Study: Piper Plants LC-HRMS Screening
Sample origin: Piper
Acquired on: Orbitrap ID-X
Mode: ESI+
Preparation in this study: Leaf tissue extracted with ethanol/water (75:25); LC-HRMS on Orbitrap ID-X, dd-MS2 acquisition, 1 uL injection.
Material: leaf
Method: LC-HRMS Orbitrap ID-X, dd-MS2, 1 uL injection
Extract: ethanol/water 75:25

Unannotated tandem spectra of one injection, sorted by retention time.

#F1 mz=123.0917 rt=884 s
123.092	100
82.065	31
81.070	8
55.054	6
79.054	6
67.042	6
80.058	5
80.050	4
67.054	3
108.077	2
65.039	2
108.069	2
53.039	1
95.049	1
54.034	1
54.042	1
56.965	1

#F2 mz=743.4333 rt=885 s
465.220	100
519.304	76
247.136	12
335.265	6
243.090	6
465.141	5
581.394	5
93.072	5
184.077	5
85.030	4
519.213	4
97.030	4
281.181	4
95.087	3
147.120	3
171.120	3
127.041	3
109.103	3
107.087	3
91.040	3
303.163	2
207.141	2
135.120	2
101.025	2
91.055	2
133.104	2

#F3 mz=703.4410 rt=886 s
89.061	100
133.088	45
93.071	41
95.087	36
81.071	35
572.267	30
514.188	29
81.034	25
615.251	24
335.263	24
91.055	22
644.289	22
105.071	20
147.119	20
131.087	19
121.103	18
109.103	17
171.120	16
526.227	16
571.264	16
119.087	15
577.185	15
107.087	14
87.045	14
90.064	12
129.071	12
161.133	12
97.029	11

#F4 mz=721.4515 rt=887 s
93.071	100
335.263	90
147.119	86
171.120	67
95.087	57
281.180	51
91.055	50
105.071	42
107.087	37
121.103	33
207.142	33
119.087	31
161.135	30
189.130	25
145.103	24
133.103	24
109.103	23
129.072	22
95.050	19
135.119	19
261.225	15
541.399	15
149.134	14
83.087	12
159.119	12
123.118	12
161.098	12
97.102	9

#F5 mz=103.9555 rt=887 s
62.929	100
60.081	74
58.065	50
100.124	5

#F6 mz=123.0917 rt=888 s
123.091	100
82.065	35
81.070	8
55.054	6
79.054	6
80.057	5
67.054	5
67.041	4
80.049	3
53.039	2
108.068	2
65.038	2
108.076	1
95.049	1
54.034	1
96.045	1
106.065	1
65.078	1

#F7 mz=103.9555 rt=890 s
62.929	100
60.081	87
58.065	44
56.049	7

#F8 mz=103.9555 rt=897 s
62.929	100
60.081	92
58.065	47
63.010	5

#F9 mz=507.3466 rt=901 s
183.029	100
269.081	78
165.018	60
167.034	18
403.283	9
227.070	5

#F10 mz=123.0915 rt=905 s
123.092	100
82.065	32
81.070	7
79.054	7
55.054	6
80.058	5
67.042	5
67.054	4
80.050	3
108.069	3
65.039	2
53.039	2
95.049	1
108.076	1
107.069	1
95.086	1
54.042	1
108.057	1
106.065	1
50.049	1

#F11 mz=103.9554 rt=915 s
62.929	100
60.081	78
58.065	44

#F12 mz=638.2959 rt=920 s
578.274	100
638.295	34
550.276	18
577.272	15
576.268	14
610.297	13
490.222	6
476.213	6
478.221	5
477.217	5
549.272	5
548.272	5
489.220	3
592.253	3
504.238	3
450.227	3
448.219	3
310.311	3
532.235	3
449.223	2
475.207	2
488.216	2

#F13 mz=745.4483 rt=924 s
521.317	100
465.217	71
247.134	12
337.279	12
95.087	6
243.088	6
97.030	5
109.102	4
85.029	4
184.077	4
583.405	4
93.071	3
147.119	3
127.040	3
521.226	3
107.087	3
263.239	3
91.040	2
281.179	2
465.140	2
83.086	2
185.044	2
161.134	2
123.118	2
119.087	2

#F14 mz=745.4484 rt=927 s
465.217	100
521.317	54
95.086	12
184.076	9
337.278	7
247.133	6
133.103	6
109.103	5
493.879	5
444.498	5
203.924	4

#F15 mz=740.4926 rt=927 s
95.087	100
93.071	55
599.513	55
109.103	46
337.279	43
121.103	32
147.119	29
104.072	28
135.119	27
107.087	25
123.118	23
133.103	22
83.087	21
263.241	21
91.055	19
216.090	19
281.180	18
119.087	17
149.135	17
161.135	16
105.072	15
97.102	14
171.120	14
207.141	12
233.117	12
306.284	11
163.151	11
137.135	10

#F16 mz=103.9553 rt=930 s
62.929	100
60.081	95
58.065	38

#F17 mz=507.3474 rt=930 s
183.029	100
269.081	87
165.018	72
167.034	21
403.284	9
227.070	6

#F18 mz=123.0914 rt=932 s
123.091	100
82.065	31
80.057	6
67.041	6
81.070	5
55.054	5
79.054	5
80.049	3
67.054	3
108.068	3
108.076	2
65.038	2
53.038	2
107.068	1
106.065	1
95.049	1
96.081	1

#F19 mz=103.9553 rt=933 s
60.081	100
62.929	84
58.065	31
59.073	8

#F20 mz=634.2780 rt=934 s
575.266	100
533.220	79
473.198	66
475.213	17
602.254	15
574.259	15
474.206	14
501.202	13
441.170	7
89.059	6
547.240	6
634.281	5
489.036	4
391.078	4

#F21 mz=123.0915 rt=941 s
123.091	100
82.065	30
55.054	6
67.041	5
80.057	5
81.070	5
79.054	4
108.068	3
67.054	3
80.049	3
108.076	2
65.038	2
53.038	2
95.049	1
96.044	1
107.068	1
96.080	1
95.085	1
106.065	1

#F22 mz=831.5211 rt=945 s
521.308	100
831.521	90
551.283	41
333.203	28
337.272	7
520.296	5
669.469	5
733.448	5
785.474	4
243.084	4
453.214	3
552.285	3
519.293	3
745.440	3
719.434	2
97.028	2

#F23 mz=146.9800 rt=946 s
64.927	100
105.954	13
123.964	6
79.054	4

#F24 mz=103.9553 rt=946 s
60.081	100
62.929	97
58.065	38
56.049	7

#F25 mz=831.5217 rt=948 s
552.286	100
522.312	87
551.283	66
521.308	63
333.202	27
334.207	14
454.211	11
243.083	10
670.472	10
734.454	9
362.822	7
720.445	7
439.191	7
192.043	6
367.933	6
337.273	6
276.858	6
186.182	5
95.085	4
96.988	4
91.039	4
97.028	3
109.112	3

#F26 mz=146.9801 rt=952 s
64.927	100
105.954	13
123.964	7
79.054	4

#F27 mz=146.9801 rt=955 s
64.927	100
105.954	12
123.964	7
79.054	4

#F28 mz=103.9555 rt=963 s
60.081	100
62.929	81
58.065	29
59.073	7

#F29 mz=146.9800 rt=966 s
64.927	100
105.954	12
123.965	6
79.054	4

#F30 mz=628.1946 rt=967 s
355.070	100
285.010	81
223.063	54
299.062	51
89.059	50
268.978	32
359.029	30
91.057	28
225.043	22
133.085	22
281.051	21
149.044	17
341.018	15
227.021	8
167.056	7
87.043	5
303.022	4
177.112	4
114.073	3
342.996	3
324.986	3
507.145	3

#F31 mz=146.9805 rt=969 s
64.927	100
123.965	11
105.954	8
79.054	4

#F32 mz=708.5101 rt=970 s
495.274	100
551.337	38
439.211	25
607.402	7
383.148	5
495.189	4
495.147	3
89.061	2

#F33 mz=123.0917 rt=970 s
123.091	100
82.065	30
55.054	5
67.041	4
80.057	4
79.054	4
80.049	3
67.054	3
81.070	3
108.068	2
108.076	2
65.038	2
53.038	1
54.042	1
106.065	1
54.034	1
107.068	1

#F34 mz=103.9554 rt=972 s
60.081	100
62.929	76
58.065	32
59.073	7

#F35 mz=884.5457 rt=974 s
545.219	100
547.235	59
605.240	52
533.219	46
606.248	39
473.198	23
474.205	17
517.224	13
506.231	9
574.221	8
546.227	8
530.231	6
534.227	6
505.225	5
573.216	5
475.213	4
591.224	4
283.999	4
500.222	4
607.255	3
519.209	3
502.231	3
577.246	2
529.220	2
268.003	2
563.225	2
562.262	2

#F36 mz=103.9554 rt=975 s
60.081	100
62.929	72
58.065	23

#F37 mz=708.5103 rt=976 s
495.274	100
551.338	40
439.211	26
607.400	6
383.148	5
495.188	4
495.149	3
89.061	2

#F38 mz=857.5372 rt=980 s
519.294	100
857.538	99
579.315	84
361.235	51
759.430	26
481.207	13
695.491	7
243.084	6
335.259	5
519.202	4
579.418	3
417.262	3
185.042	3
717.953	3
121.101	2
97.028	2
361.183	2
284.000	2
666.486	2

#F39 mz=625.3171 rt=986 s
625.324	100
565.302	88
564.301	21
563.297	20
463.241	8
597.296	6
579.281	6
150.957	5
462.233	5

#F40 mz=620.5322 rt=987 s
561.291	100
459.222	88
519.244	43
460.229	16
461.237	15
588.282	13
560.281	9
561.376	6
533.255	6
545.259	6
456.412	5
547.277	4
462.992	4
123.062	4
163.111	4

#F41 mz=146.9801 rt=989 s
64.927	100
105.954	13
123.964	6
79.054	4

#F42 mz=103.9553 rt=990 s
60.081	100
62.929	58
58.065	27
59.073	6

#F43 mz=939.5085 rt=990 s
574.207	100
540.196	56
539.193	44
557.204	39
558.207	32
615.210	20
643.204	14
530.217	14
546.211	13
573.198	9
501.179	9
529.208	8
555.188	8
601.194	7
570.172	7
602.197	6
556.191	6
502.217	5
569.168	4
473.183	4
537.178	4
683.361	4
511.195	4
583.183	4
587.212	3
659.362	3
429.191	2
541.175	2

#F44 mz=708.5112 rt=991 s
495.274	100
551.338	38
439.211	25
89.061	7
607.401	6
383.148	5
495.190	3
133.088	3
495.151	3

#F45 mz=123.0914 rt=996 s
123.091	100
82.065	32
80.057	7
55.054	5
67.041	5
79.054	4
80.049	3
81.070	2
108.068	2
67.054	2
65.038	2
108.076	2
53.038	1
106.064	1
107.068	1
54.042	1
95.049	1
96.052	1

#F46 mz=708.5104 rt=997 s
495.275	100
551.339	39
439.211	26
607.401	7
383.148	5
495.189	3
89.061	3
495.148	3
133.088	2

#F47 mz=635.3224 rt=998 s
561.285	100
635.322	74
563.301	22
461.233	11
575.268	9
460.223	7
533.254	6
473.239	6
589.275	5
607.293	5
459.215	4
562.289	3
447.216	3
534.259	3
535.277	2
265.810	2
517.263	2
547.267	2
524.989	2

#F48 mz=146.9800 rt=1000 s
64.927	100
123.964	11
105.954	8
79.054	4

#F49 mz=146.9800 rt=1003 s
64.927	100
105.954	13
123.965	6
79.054	3

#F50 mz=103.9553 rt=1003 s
60.081	100
62.929	54
58.065	23

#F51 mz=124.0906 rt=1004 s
124.088	100
83.061	12
83.069	3
100.076	3
84.044	1
